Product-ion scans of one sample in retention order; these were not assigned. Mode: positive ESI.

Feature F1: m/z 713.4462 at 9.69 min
158.0802(7)
161.1329(8)
215.1798(7)
225.1617(5)
252.1568(5)
309.2551(9)
321.2593(9)
323.2713(6)
337.2530(11)
339.2691(27)
340.2732(6)
355.2628(9)
414.2998(61)
415.3009(15)
416.3140(13)
417.3173(6)
430.2988(7)
713.4458(100)

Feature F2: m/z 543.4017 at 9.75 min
252.2695(8)
256.8203(4)
264.2656(3)
270.2790(4)
284.2945(6)
499.2894(5)
506.4995(11)
507.5030(3)
524.5035(17)
525.5105(4)
543.4005(100)

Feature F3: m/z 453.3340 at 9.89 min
187.0360(100)
188.0396(10)
189.0415(2)
205.0453(2)
270.3201(2)
450.2912(33)
451.2950(8)
453.3332(14)

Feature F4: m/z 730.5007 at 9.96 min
309.2556(11)
337.2535(3)
355.2619(10)
412.2864(5)
430.2990(6)
431.3001(3)
452.2765(8)
453.2859(3)
476.2791(4)
660.5034(3)
669.4103(3)
675.4938(5)
697.4790(23)
698.4887(7)
727.5215(4)
728.0121(6)
728.5104(3)
730.5033(100)

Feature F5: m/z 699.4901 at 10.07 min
158.0798(12)
201.1638(19)
215.1793(9)
287.1952(11)
321.2593(14)
339.2678(34)
340.2720(9)
342.2874(9)
414.3014(100)
415.3060(24)
418.3232(12)
419.2516(48)
420.2557(18)
427.2540(19)
669.4792(47)
670.4821(26)
697.4804(22)
699.4920(96)

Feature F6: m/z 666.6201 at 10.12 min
133.0853(2)
161.1295(1)
177.1136(2)
201.1614(2)
215.1784(2)
277.2150(4)
294.2785(1)
322.2732(1)
339.2700(2)
355.2650(1)
382.3494(7)
383.3436(1)
414.2978(6)
627.4250(2)
628.4429(2)
664.4551(1)
664.6052(19)
666.6181(100)

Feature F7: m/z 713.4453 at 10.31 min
135.1167(2)
158.0791(2)
215.1773(2)
229.1573(2)
243.1720(2)
252.1591(2)
321.2616(3)
339.2683(10)
355.2663(2)
414.3002(27)
415.3050(5)
458.2595(2)
683.4952(2)
710.5349(17)
711.1698(2)
711.4469(2)
711.5366(9)
713.4459(100)

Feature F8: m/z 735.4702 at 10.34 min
80.9480(7)
345.2372(9)
417.2385(17)
418.2405(4)
419.2547(11)
454.3027(6)
669.4199(7)
677.5120(20)
678.5144(8)
699.4929(100)
700.4966(46)
701.5001(20)
702.5052(6)
703.5231(4)
704.5227(5)
732.5303(15)
733.4608(5)
733.5256(11)

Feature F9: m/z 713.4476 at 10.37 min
80.9490(4)
301.2102(2)
339.2681(2)
397.2724(11)
398.2708(2)
414.2978(8)
419.2532(55)
420.2582(10)
653.5128(21)
654.5150(8)
655.5203(2)
675.4925(27)
676.4958(13)
677.4974(4)
710.5236(2)
711.4673(3)
711.5336(2)
713.4457(100)

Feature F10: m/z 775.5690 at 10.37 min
149.0464(2)
299.0625(2)
309.2792(2)
355.0706(4)
357.0689(2)
371.0982(2)
420.2574(2)
654.5115(2)
676.4942(2)
714.4935(2)
715.4954(2)
735.4421(3)
736.4501(2)
772.5416(9)
773.0470(9)
773.5449(6)
774.0527(2)
775.5706(100)

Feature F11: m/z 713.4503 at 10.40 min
245.1533(5)
309.2569(17)
310.2608(4)
337.2521(11)
355.2620(18)
356.2652(5)
397.2693(8)
412.2865(5)
413.2909(3)
414.2964(4)
419.2540(41)
420.2592(9)
430.2959(12)
653.5120(15)
654.5194(11)
675.4944(21)
676.4998(9)
713.4458(100)

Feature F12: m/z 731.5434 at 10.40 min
283.2631(1)
284.2692(1)
415.1997(1)
419.2563(9)
420.2550(1)
421.2609(1)
431.2072(1)
477.2137(1)
661.5021(1)
675.5014(2)
676.5000(1)
677.4965(1)
699.4920(2)
700.5027(1)
728.5081(1)
729.0055(1)
729.4269(1)
731.5426(100)

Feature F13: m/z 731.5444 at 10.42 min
413.1974(2)
419.2529(14)
420.2557(2)
452.2784(3)
661.5061(1)
669.4059(1)
671.4214(1)
675.4926(3)
679.5170(1)
699.4946(3)
700.4978(2)
701.5099(2)
728.5056(1)
728.5550(1)
729.4166(2)
729.5925(2)
731.5447(100)

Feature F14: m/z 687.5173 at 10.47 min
161.1365(1)
357.2789(1)
684.5291(1)
685.3893(3)
685.4315(3)
685.5638(4)
687.5187(100)

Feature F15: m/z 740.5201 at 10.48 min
397.2767(4)
419.2532(33)
420.2589(9)
460.2786(22)
461.2823(8)
669.4165(3)
673.4767(3)
679.5327(10)
680.5305(4)
699.4955(8)
700.4926(5)
701.5063(22)
702.5138(10)
703.5135(3)
736.5496(4)
737.5507(29)
738.5607(17)
740.5205(100)

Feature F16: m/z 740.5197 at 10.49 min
397.2665(5)
419.2530(36)
420.2569(11)
436.2809(5)
460.2800(20)
461.2824(5)
679.5281(9)
680.5325(4)
699.4907(8)
701.5082(23)
702.5161(14)
703.5216(5)
720.5543(9)
736.5482(5)
737.4936(5)
737.5539(27)
738.5620(57)
740.5202(100)

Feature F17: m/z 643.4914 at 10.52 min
229.1933(1)
357.2815(2)
358.2835(3)
531.3596(1)
605.4451(1)
607.4686(1)
640.4876(1)
641.3649(2)
641.4302(1)
641.5309(1)
643.4910(100)

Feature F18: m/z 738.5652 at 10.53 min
297.2788(6)
419.2525(31)
420.2536(7)
436.2828(11)
460.2782(16)
461.2839(5)
675.4924(7)
677.5123(6)
679.5220(8)
699.4966(32)
700.4965(18)
701.5064(42)
702.5147(15)
703.5128(6)
720.5547(15)
721.5582(9)
736.5494(100)
738.5634(78)

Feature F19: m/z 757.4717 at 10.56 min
419.2520(6)
420.2551(2)
697.5375(2)
699.4897(7)
700.4937(2)
701.5092(9)
702.5048(2)
703.5377(2)
719.5043(2)
720.5317(1)
754.4958(1)
757.4733(100)

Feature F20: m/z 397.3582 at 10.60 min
89.0597(2)
121.0633(2)
165.0928(1)
173.1051(1)
174.1147(2)
186.1145(2)
187.1214(48)
188.1274(7)
199.1214(3)
200.1297(4)
213.1354(3)
214.1435(2)
382.3334(8)
383.3404(2)
397.3579(100)

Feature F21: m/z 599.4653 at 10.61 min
309.2600(8)
355.2678(4)
597.3383(9)
597.5035(8)
599.4637(100)

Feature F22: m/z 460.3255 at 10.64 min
194.0251(14)
195.0342(6)
460.3255(100)

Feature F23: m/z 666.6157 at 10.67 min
89.0574(4)
133.0807(4)
158.9619(6)
216.9272(7)
233.1868(4)
277.2159(8)
309.2830(4)
664.4578(7)
664.5983(19)
666.6168(100)

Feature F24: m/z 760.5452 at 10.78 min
419.2557(7)
420.2620(2)
476.2766(4)
477.2804(2)
679.5295(4)
701.5095(50)
702.5117(19)
703.5115(6)
757.4708(100)
758.4731(53)
760.5467(48)

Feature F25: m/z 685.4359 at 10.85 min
685.4359(100)
685.5344(1)

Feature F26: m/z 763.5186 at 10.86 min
59.0623(2)
101.0706(100)
102.0732(6)
419.2526(5)
476.2764(2)
701.5074(15)
702.5029(10)
703.5209(4)
759.5843(7)
760.4848(6)
760.5722(34)
761.4669(2)
761.5685(15)

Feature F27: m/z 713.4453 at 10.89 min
311.2968(3)
316.1794(1)
414.2989(2)
653.5118(2)
675.4954(5)
676.4998(2)
687.4702(2)
688.4796(2)
709.7221(2)
710.1725(1)
711.4706(2)
713.4457(100)

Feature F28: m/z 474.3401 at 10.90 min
208.0428(16)
209.0503(6)
210.0518(1)
211.0553(1)
471.3293(1)
472.3353(1)
474.3399(100)

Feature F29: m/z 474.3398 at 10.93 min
208.0423(17)
209.0498(8)
210.0503(1)
474.3403(100)

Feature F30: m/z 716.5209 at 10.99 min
460.2807(22)
461.2846(8)
713.4458(59)
714.4480(24)
716.5214(100)

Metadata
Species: Homo sapiens
Mass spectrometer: maXis
Preparation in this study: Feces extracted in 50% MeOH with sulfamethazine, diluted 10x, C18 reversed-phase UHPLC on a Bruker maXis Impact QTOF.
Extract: 50% methanol
Method: C18 RP-UHPLC, Bruker maXis Impact
Clinical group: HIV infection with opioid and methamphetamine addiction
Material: feces
Treatment: with buffer
Data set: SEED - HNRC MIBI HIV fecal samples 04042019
